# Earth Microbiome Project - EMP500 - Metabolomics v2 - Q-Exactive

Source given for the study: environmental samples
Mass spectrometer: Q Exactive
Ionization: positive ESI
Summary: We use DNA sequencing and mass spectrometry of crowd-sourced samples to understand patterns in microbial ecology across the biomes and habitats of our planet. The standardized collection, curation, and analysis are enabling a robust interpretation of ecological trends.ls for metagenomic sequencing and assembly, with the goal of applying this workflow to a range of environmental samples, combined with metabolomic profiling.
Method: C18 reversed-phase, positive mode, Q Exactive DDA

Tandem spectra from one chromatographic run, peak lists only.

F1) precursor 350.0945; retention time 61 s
350.095 100
332.084 73
314.074 19

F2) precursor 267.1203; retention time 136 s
267.120 100
74.060 12
166.087 12
120.081 9
107.010 8
183.099 7
82.965 5
95.102 5
69.906 4
79.992 4
50.044 4

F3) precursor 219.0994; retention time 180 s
219.099 100
105.070 10
159.117 10
133.101 8
173.131 7
119.086 6
86.097 6
95.085 6
109.102 5
60.045 5
202.127 5
72.081 4
51.051 4
55.047 4

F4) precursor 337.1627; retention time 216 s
337.162 100
216.080 15
86.097 11
184.075 7
91.054 6
156.150 6
214.115 6

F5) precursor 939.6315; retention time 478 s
495.308 100
467.313 40
407.292 23
435.286 7

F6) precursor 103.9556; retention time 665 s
62.929 100

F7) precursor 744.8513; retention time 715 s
200.952 100
64.978 40
336.927 25
90.977 7
158.964 5
226.950 5

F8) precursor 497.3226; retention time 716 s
497.328 100
437.324 41
166.086 24
152.070 9
167.089 7
181.104 5
216.101 5
285.167 5
192.101 5
299.180 4
113.051 3
418.702 3
95.085 3
112.918 3

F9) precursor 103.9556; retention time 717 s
97.008 100
62.929 84
78.997 15
60.081 8
99.003 8
60.987 6

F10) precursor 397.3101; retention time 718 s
397.312 100
95.085 46
159.080 33
109.101 31
177.164 23
83.086 22
205.195 21
177.090 19
81.070 19
123.117 19
379.299 18
107.086 17
121.101 17
151.148 17

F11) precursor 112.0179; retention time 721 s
70.942 100
88.952 76
89.002 48
98.007 25
106.963 23
95.060 5

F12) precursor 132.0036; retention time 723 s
72.937 100
122.019 85
90.948 75
113.964 67
99.003 44
90.903 39
62.929 37
121.966 33
108.958 22
88.004 17
97.008 13
89.002 7
108.914 6
73.029 5

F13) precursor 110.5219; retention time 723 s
87.004 100
88.004 24
77.999 14
97.009 10
96.009 8
90.948 5

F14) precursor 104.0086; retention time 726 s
97.008 100
62.929 44
78.997 13
99.003 8
60.987 4
